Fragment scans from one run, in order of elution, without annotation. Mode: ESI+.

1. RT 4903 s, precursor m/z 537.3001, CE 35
#Ion m/z,rel_int
184.096,24
240.219,28
280.199,18
317.319,40
365.005,18
375.248,23
501.231,23
502.419,55
503.451,21
505.383,18
518.512,81
519.482,100
520.415,38
528.154,42

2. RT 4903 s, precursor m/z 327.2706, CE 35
#Ion m/z,rel_int
97.071,4
129.012,9
155.043,4
213.083,8
214.145,4
227.140,7
228.230,5
249.171,7
250.246,7
269.071,5
291.168,4
292.200,6
309.223,82
310.258,100

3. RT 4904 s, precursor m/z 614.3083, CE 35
#Ion m/z,rel_int
209.160,14
303.149,12
319.282,13
339.105,11
540.698,12
559.808,13
567.682,20
577.668,23
578.404,24
581.430,31
584.074,12
595.407,100
596.395,85
597.408,11

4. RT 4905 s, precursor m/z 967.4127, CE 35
#Ion m/z,rel_int
460.977,12
670.720,13
697.912,12
698.809,16
758.028,15
801.316,21
820.268,27
833.537,17
892.662,12
923.404,26
931.642,13
948.634,100
949.656,22
950.966,26

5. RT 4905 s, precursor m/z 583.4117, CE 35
#Ion m/z,rel_int
221.223,11
235.210,5
247.191,3
287.222,4
375.301,4
377.309,4
385.474,5
399.467,5
425.375,10
477.509,4
491.503,100
547.597,5
564.815,7
565.556,26

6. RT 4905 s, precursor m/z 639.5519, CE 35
#Ion m/z,rel_int
371.392,15
387.104,39
389.384,84
406.249,15
406.962,59
433.344,8
579.433,19
580.565,8
607.500,11
611.249,12
611.921,9
620.863,36
621.538,100
622.551,20

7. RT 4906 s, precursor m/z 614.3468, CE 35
#Ion m/z,rel_int
277.261,30
349.267,15
455.859,16
477.812,23
486.088,29
500.323,13
515.742,17
567.787,31
570.590,21
581.428,33
595.449,73
596.503,100
597.967,14
604.848,33

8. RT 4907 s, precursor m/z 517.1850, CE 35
#Ion m/z,rel_int
161.043,9
291.198,35
323.184,100
331.412,4
339.253,3
405.381,8
453.260,3
471.296,5
481.088,4
494.043,3
498.605,29
499.430,17
501.263,3
508.088,5

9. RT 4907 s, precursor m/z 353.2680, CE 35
#Ion m/z,rel_int
149.154,4
163.151,4
177.174,5
187.113,4
243.216,32
261.203,100
263.222,6
279.223,10
311.195,4
312.175,4
317.343,4
334.388,7
335.284,54
336.269,5

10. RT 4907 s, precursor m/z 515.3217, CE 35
#Ion m/z,rel_int
161.029,18
205.106,63
264.976,24
266.923,15
291.125,48
297.171,49
323.084,29
353.376,26
381.411,20
469.290,20
483.407,100
496.849,44
497.524,77
505.855,17

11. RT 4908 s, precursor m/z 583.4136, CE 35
#Ion m/z,rel_int
203.110,4
221.027,17
375.399,6
377.456,5
385.316,7
399.457,6
425.361,11
426.351,5
477.421,6
491.435,100
492.451,33
547.544,5
565.469,27
566.495,9

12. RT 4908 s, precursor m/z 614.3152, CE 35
#Ion m/z,rel_int
291.357,13
405.364,14
425.377,11
449.918,16
471.705,12
476.535,13
538.539,14
539.530,14
553.663,25
578.426,11
581.340,36
595.492,100
596.443,74
602.364,25

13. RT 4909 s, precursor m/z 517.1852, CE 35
#Ion m/z,rel_int
161.097,7
262.955,2
291.197,35
295.142,2
323.094,100
329.023,2
393.278,2
405.313,7
443.441,2
457.516,2
481.331,4
485.282,2
498.444,9
499.442,13

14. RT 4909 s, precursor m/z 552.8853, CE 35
#Ion m/z,rel_int
275.028,22
293.029,39
317.295,29
463.484,18
488.799,20
491.970,20
493.530,24
494.544,23
506.325,27
508.533,17
509.564,18
531.293,23
534.335,100
535.206,58

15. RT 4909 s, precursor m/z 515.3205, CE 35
#Ion m/z,rel_int
161.054,19
191.038,9
205.010,53
237.165,11
291.200,22
297.208,37
322.983,13
351.285,16
353.134,10
409.422,10
423.246,15
466.413,12
483.350,100
497.356,70

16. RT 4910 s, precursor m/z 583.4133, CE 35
#Ion m/z,rel_int
209.130,3
221.175,18
261.260,4
375.331,3
377.289,8
385.389,6
399.375,5
425.378,12
477.429,7
491.457,100
492.452,29
547.363,4
565.497,20
566.499,8

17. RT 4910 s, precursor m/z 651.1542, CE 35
#Ion m/z,rel_int
271.068,100
403.242,2
433.177,6
475.179,3
519.130,61
565.082,5
632.399,3
633.523,4

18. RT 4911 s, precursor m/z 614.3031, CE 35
#Ion m/z,rel_int
444.345,22
471.375,24
480.528,17
511.307,22
547.817,22
554.481,17
560.561,28
567.107,20
568.230,24
579.483,18
581.406,24
595.440,82
596.362,100
605.154,21

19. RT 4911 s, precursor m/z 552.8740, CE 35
#Ion m/z,rel_int
275.084,27
317.337,55
323.038,17
327.735,15
370.794,21
385.286,15
465.372,15
478.318,16
496.546,22
507.398,18
516.331,20
534.283,100
535.361,47
536.338,19

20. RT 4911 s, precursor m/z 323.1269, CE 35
#Ion m/z,rel_int
105.050,3
133.049,4
137.053,10
161.063,86
199.066,17
245.216,2
247.262,3
259.057,7
263.146,5
291.131,100
292.122,4
295.266,12
305.215,9
308.287,5

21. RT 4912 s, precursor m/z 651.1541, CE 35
#Ion m/z,rel_int
271.069,100
403.171,2
433.133,5
475.201,4
519.107,53
565.167,4
633.421,3

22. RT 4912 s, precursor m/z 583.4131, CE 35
#Ion m/z,rel_int
209.115,4
221.100,15
222.121,7
223.163,4
376.352,4
378.327,8
386.402,6
426.468,10
478.427,9
491.450,20
492.442,100
493.475,34
566.485,34
567.489,10

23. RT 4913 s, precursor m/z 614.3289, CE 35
#Ion m/z,rel_int
363.321,11
413.306,12
471.126,11
522.496,14
531.600,10
569.523,13
574.989,13
577.424,28
578.525,14
581.573,32
582.622,30
585.615,10
595.485,86
596.455,100

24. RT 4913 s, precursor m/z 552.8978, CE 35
#Ion m/z,rel_int
275.008,39
317.214,30
343.134,12
421.351,12
464.420,13
486.310,15
496.121,28
507.073,19
510.949,12
516.487,14
534.256,100
535.323,44
536.905,14
543.289,18

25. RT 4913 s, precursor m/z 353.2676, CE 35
#Ion m/z,rel_int
147.123,3
149.081,4
163.109,4
177.114,5
187.115,4
191.120,4
243.238,32
261.282,100
263.203,7
279.312,9
317.290,6
334.260,5
335.274,60
336.342,5

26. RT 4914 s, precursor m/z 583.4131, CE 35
#Ion m/z,rel_int
175.052,4
221.165,13
222.195,10
360.361,4
377.393,4
378.284,6
426.390,10
478.425,7
491.426,22
492.475,100
493.462,39
548.536,4
566.500,32
567.652,14

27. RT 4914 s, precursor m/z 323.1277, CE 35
#Ion m/z,rel_int
133.088,3
136.994,8
160.984,71
199.144,14
259.097,8
263.132,6
291.137,100
292.278,3
295.145,11
308.295,3

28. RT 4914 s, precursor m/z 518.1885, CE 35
#Ion m/z,rel_int
161.066,4
184.087,11
283.270,5
291.163,33
292.199,36
323.157,58
324.287,100
377.114,4
445.544,4
456.556,5
497.456,4
499.342,25
500.402,51
501.327,5

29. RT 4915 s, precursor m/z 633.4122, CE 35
#Ion m/z,rel_int
221.164,13
287.316,4
442.541,5
508.479,10
534.573,5
541.430,5
556.556,4
573.012,5
573.682,6
582.177,4
600.380,100
614.415,5
615.417,18
616.411,15

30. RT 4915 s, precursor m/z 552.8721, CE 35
#Ion m/z,rel_int
275.094,14
293.205,27
317.303,33
385.285,11
419.254,11
485.441,19
494.549,11
497.502,12
507.274,14
517.375,12
523.310,11
525.782,11
534.402,100
535.214,47

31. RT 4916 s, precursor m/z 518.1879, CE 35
#Ion m/z,rel_int
161.085,7
184.102,13
291.194,21
292.179,30
323.060,56
324.141,100
404.797,6
425.297,5
477.184,5
482.741,7
488.791,5
500.470,38
501.279,6
508.608,5

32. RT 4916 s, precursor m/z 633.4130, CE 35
#Ion m/z,rel_int
221.051,15
234.289,4
402.401,4
442.514,6
455.420,5
494.421,3
508.354,4
541.394,4
573.452,6
598.413,6
600.334,100
614.759,7
615.528,13
616.484,18

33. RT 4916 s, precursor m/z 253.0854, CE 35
#Ion m/z,rel_int
119.014,6
129.109,6
147.124,6
151.060,100
167.018,10
179.109,6
192.928,24
194.124,23
197.252,16
211.102,8
217.094,7
225.249,22
235.257,34
238.210,18

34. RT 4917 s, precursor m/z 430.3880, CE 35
#Ion m/z,rel_int
311.349,100

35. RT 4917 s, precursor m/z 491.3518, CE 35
#Ion m/z,rel_int
157.056,7
172.992,6
185.162,8
203.145,8
209.036,14
221.199,27
223.153,7
261.106,7
265.204,16
283.174,18
338.314,8
385.429,39
399.424,100
473.363,30

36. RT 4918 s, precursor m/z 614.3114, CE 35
#Ion m/z,rel_int
323.317,11
381.343,11
396.388,11
421.013,20
439.829,12
495.355,13
551.436,18
553.442,18
567.852,25
569.341,21
575.396,19
595.454,100
596.308,78
605.530,12

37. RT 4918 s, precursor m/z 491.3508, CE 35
#Ion m/z,rel_int
175.120,7
185.143,7
187.162,12
209.090,13
221.116,29
265.330,13
283.239,21
325.298,8
337.358,7
385.426,47
399.411,100
417.346,8
455.407,9
473.466,30

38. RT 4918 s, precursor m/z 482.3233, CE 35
#Ion m/z,rel_int
184.096,36
464.397,100

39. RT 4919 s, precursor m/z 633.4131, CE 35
#Ion m/z,rel_int
221.049,20
234.207,5
442.366,9
494.547,6
508.507,8
534.452,5
541.323,9
598.600,6
599.847,21
600.452,100
601.447,56
615.716,20
616.465,22
617.456,9

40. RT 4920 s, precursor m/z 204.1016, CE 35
#Ion m/z,rel_int
102.942,2
106.962,2
146.991,3
148.011,4
162.114,4
163.072,4
174.065,3
176.151,3
188.045,10
189.119,100
204.099,5

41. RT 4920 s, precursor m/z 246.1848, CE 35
#Ion m/z,rel_int
97.041,2
104.982,67
121.996,100
125.107,2
148.079,16
190.155,2
204.072,2
232.006,5

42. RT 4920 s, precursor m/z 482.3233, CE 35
#Ion m/z,rel_int
184.010,38
464.442,100

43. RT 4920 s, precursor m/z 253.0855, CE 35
#Ion m/z,rel_int
128.987,19
137.130,11
150.988,100
151.933,12
194.245,32
197.012,13
207.100,13
208.997,13
211.192,23
217.176,18
224.263,11
225.147,26
235.151,75
238.169,39

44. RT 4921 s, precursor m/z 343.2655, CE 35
#Ion m/z,rel_int
301.177,2
307.266,8
325.279,100

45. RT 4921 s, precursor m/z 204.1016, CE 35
#Ion m/z,rel_int
106.949,2
134.062,2
135.111,3
146.915,3
147.951,4
161.952,3
163.003,6
173.995,6
176.041,3
189.093,100

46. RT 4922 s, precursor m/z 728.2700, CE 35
#Ion m/z,rel_int
273.317,17
520.242,20
546.708,19
620.520,17
625.476,29
629.727,40
640.756,17
669.739,21
670.909,38
682.554,19
686.670,28
691.245,31
709.553,100
710.546,97

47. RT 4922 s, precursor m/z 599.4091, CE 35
#Ion m/z,rel_int
207.026,10
209.075,9
221.119,39
364.431,7
373.416,7
377.281,10
391.337,17
392.305,9
425.435,13
507.407,100
508.599,34
563.461,8
581.478,51
582.529,26

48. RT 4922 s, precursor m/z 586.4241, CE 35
#Ion m/z,rel_int
221.173,10
222.178,13
223.206,8
378.353,9
386.388,7
427.375,12
479.468,7
492.486,34
493.498,100
494.556,41
511.446,7
549.499,8
567.477,51
568.438,25

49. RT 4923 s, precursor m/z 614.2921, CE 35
#Ion m/z,rel_int
283.128,14
305.339,15
395.028,12
464.152,12
498.656,13
515.427,16
525.498,14
568.684,11
569.852,21
578.430,17
579.225,13
585.668,13
595.502,100
596.474,36

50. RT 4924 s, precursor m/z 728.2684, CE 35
#Ion m/z,rel_int
286.223,29
325.753,42
517.464,30
553.423,28
569.642,30
596.236,40
613.311,33
629.240,78
643.460,34
648.312,31
653.585,43
683.383,36
709.576,92
710.452,100

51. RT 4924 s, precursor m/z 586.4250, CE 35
#Ion m/z,rel_int
221.100,10
222.237,12
223.192,11
385.260,8
392.270,7
426.381,8
427.443,15
428.343,7
479.491,7
492.570,52
493.418,100
549.555,10
567.459,49
568.476,43

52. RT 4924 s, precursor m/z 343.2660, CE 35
#Ion m/z,rel_int
109.092,3
135.077,2
307.304,6
314.384,5
315.306,3
325.274,100

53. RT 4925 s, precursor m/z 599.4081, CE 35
#Ion m/z,rel_int
221.105,25
263.137,8
286.254,8
287.122,10
365.274,7
377.369,6
391.423,17
425.459,19
507.431,100
508.528,30
563.462,6
564.424,6
581.410,49
582.477,28

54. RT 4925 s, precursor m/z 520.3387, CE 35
#Ion m/z,rel_int
184.118,100
502.406,74

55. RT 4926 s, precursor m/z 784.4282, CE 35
#Ion m/z,rel_int
604.442,10
605.425,19
622.487,51
623.430,100
766.538,3
767.433,6

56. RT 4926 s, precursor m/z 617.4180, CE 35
#Ion m/z,rel_int
221.142,13
309.351,8
313.285,10
391.032,11
425.358,10
525.484,17
570.899,19
571.548,18
581.533,16
583.350,9
584.390,12
598.629,18
599.510,100
600.483,32

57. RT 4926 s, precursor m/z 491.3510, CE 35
#Ion m/z,rel_int
175.160,12
203.145,13
209.114,30
221.127,26
265.288,18
283.211,23
284.231,12
385.298,62
386.322,31
399.313,100
400.438,53
417.287,12
473.430,21
474.321,44

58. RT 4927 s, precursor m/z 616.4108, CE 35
#Ion m/z,rel_int
221.132,15
407.831,10
437.517,8
523.462,51
524.471,15
556.803,11
569.615,10
579.595,12
581.651,21
582.486,24
583.453,35
597.357,72
598.367,83
599.532,100

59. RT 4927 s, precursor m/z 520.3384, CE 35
#Ion m/z,rel_int
184.082,100
502.416,84

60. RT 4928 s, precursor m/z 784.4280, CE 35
#Ion m/z,rel_int
604.532,20
622.430,100
766.614,3

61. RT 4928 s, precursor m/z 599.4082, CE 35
#Ion m/z,rel_int
221.112,31
262.189,16
287.232,8
373.412,11
391.317,18
425.439,14
441.336,10
493.664,8
507.501,100
553.267,7
563.311,12
571.523,9
580.769,11
581.498,78

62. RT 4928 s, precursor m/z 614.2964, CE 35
#Ion m/z,rel_int
328.204,19
394.936,19
401.253,14
432.497,14
470.381,13
534.537,18
554.670,24
568.359,13
572.653,13
581.832,16
591.049,14
595.408,84
596.210,100
597.454,24

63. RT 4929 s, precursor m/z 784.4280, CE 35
#Ion m/z,rel_int
390.051,2
604.451,10
605.473,16
622.417,53
623.414,100
766.865,4
767.637,3

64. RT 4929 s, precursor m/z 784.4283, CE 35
#Ion m/z,rel_int
604.506,15
622.456,100
766.525,3

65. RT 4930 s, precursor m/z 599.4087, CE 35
#Ion m/z,rel_int
209.177,8
221.135,24
262.168,9
286.244,9
301.209,8
373.416,7
391.368,17
425.386,18
427.365,10
441.442,9
507.476,100
563.386,10
580.646,12
581.404,60

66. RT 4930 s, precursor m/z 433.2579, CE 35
#Ion m/z,rel_int
134.983,4
147.028,6
151.061,3
165.008,3
215.189,27
233.217,31
251.215,100
269.149,30
386.979,3
397.254,4
401.285,3
414.658,12
415.353,21
423.947,3

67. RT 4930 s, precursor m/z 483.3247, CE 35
#Ion m/z,rel_int
184.051,53
185.059,4
464.418,100
465.365,62

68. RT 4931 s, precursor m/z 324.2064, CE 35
#Ion m/z,rel_int
212.071,3
268.154,100
292.150,2

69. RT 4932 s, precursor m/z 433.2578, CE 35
#Ion m/z,rel_int
133.106,2
135.113,3
146.987,9
155.030,3
165.035,4
169.092,2
215.241,22
233.128,27
251.214,100
269.160,22
397.323,3
414.214,4
415.168,30
416.338,3

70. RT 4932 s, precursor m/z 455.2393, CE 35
#Ion m/z,rel_int
291.218,100
292.342,3
314.379,8
409.149,4
419.184,2
436.732,5
437.374,7

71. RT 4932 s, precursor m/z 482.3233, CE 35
#Ion m/z,rel_int
184.050,61
185.125,5
441.835,3
464.402,100
465.379,83

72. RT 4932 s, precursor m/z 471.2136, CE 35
#Ion m/z,rel_int
218.013,65
298.267,16
307.281,93
333.110,20
384.373,21
393.023,23
425.086,27
430.234,100
435.182,31
447.284,33
448.196,17
452.414,42
453.236,88
462.725,28

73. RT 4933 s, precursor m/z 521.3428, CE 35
#Ion m/z,rel_int
184.029,100
185.063,17
477.268,2
485.239,5
502.449,40
503.452,67
512.946,3

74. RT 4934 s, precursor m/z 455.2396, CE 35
#Ion m/z,rel_int
291.198,100
313.267,10
314.300,6
408.282,2
409.243,2
436.344,4
437.263,8

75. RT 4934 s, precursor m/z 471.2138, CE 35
#Ion m/z,rel_int
177.047,12
217.894,44
283.073,9
307.283,88
317.294,8
332.128,18
333.228,24
390.095,8
410.898,13
429.881,100
435.467,10
447.756,18
453.313,43
462.339,9

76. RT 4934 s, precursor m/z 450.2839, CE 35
#Ion m/z,rel_int
277.172,7
337.380,13
338.361,11
348.181,8
390.343,12
391.355,9
393.448,10
408.916,7
414.078,11
418.106,11
431.341,46
432.317,41
433.182,100
438.907,8

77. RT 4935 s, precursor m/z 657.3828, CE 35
#Ion m/z,rel_int
373.239,3
408.183,3
424.743,5
501.525,3
510.834,4
527.456,3
570.499,3
579.309,4
599.486,5
611.496,3
613.404,18
625.338,5
628.808,4
639.285,100

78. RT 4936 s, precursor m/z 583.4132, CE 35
#Ion m/z,rel_int
209.164,4
221.147,12
247.271,3
364.321,4
375.366,3
377.387,5
385.292,4
390.363,2
399.400,5
425.451,10
430.447,3
477.468,4
491.411,100
565.512,15

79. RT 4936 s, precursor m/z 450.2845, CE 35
#Ion m/z,rel_int
331.986,7
338.351,11
364.078,6
369.021,7
376.328,13
380.407,6
385.277,10
414.411,10
415.360,6
418.353,6
431.389,29
432.356,50
433.115,100
441.436,8

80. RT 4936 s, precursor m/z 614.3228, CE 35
#Ion m/z,rel_int
311.384,11
371.170,11
379.461,16
433.414,11
511.751,12
541.175,12
553.391,23
554.335,12
568.434,21
577.293,11
581.734,20
595.614,100
596.655,32
597.642,13

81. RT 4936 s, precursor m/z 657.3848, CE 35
#Ion m/z,rel_int
439.281,6
484.231,5
553.354,5
570.149,10
579.386,8
599.505,7
607.167,7
613.290,7
621.112,6
625.244,9
629.634,6
638.750,17
639.382,100
640.407,5

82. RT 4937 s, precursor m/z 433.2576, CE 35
#Ion m/z,rel_int
147.109,9
148.062,7
151.101,5
215.189,20
216.172,22
233.123,29
234.235,29
251.133,92
252.228,100
269.009,30
270.116,28
402.311,14
415.195,22
416.286,40

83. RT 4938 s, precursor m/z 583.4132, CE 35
#Ion m/z,rel_int
207.214,3
209.236,3
221.108,15
275.223,3
364.296,3
375.397,3
377.405,4
385.251,3
399.456,7
425.360,14
477.508,5
491.438,100
547.545,3
565.493,17

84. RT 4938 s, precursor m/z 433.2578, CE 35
#Ion m/z,rel_int
135.174,5
146.950,10
147.962,3
215.179,24
216.254,12
233.147,24
234.179,17
251.145,100
252.142,67
269.193,27
270.088,16
402.272,7
415.065,15
416.078,34

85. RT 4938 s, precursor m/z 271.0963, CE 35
#Ion m/z,rel_int
202.998,100
253.186,2

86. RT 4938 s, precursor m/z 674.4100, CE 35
#Ion m/z,rel_int
365.001,39
463.940,32
477.451,53
491.458,28
492.276,51
510.227,47
528.376,26
541.133,27
583.798,29
588.273,37
615.467,63
638.011,33
655.601,43
656.474,100

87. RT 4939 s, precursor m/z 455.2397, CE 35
#Ion m/z,rel_int
291.196,100
292.247,23
438.355,2

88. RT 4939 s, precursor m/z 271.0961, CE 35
#Ion m/z,rel_int
202.998,100
253.241,2

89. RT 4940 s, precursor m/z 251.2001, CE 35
#Ion m/z,rel_int
95.101,11
109.091,11
121.000,11
123.030,11
132.993,11
135.071,20
137.079,15
149.138,9
151.068,12
155.111,8
187.164,7
195.188,11
215.161,98
233.134,100

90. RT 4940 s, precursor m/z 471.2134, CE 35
#Ion m/z,rel_int
307.215,100
308.307,41
332.729,10
383.416,9
397.050,8
399.046,7
426.195,20
427.423,8
430.156,7
431.051,33
441.234,12
444.540,12
453.436,30
454.243,24

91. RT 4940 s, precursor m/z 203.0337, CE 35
#Ion m/z,rel_int
130.975,12
147.041,37
158.952,33
161.152,3
174.985,100
185.112,6

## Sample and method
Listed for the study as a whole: Petroselinum crispum, blank sample
MS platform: LTQ-FT (Thermo Fisher Scientific)
Run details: tissue: shoot; organism: Petroselinum crispum; treatment: cultivation shelf grown
Dataset: LC-MS analysis of parsley
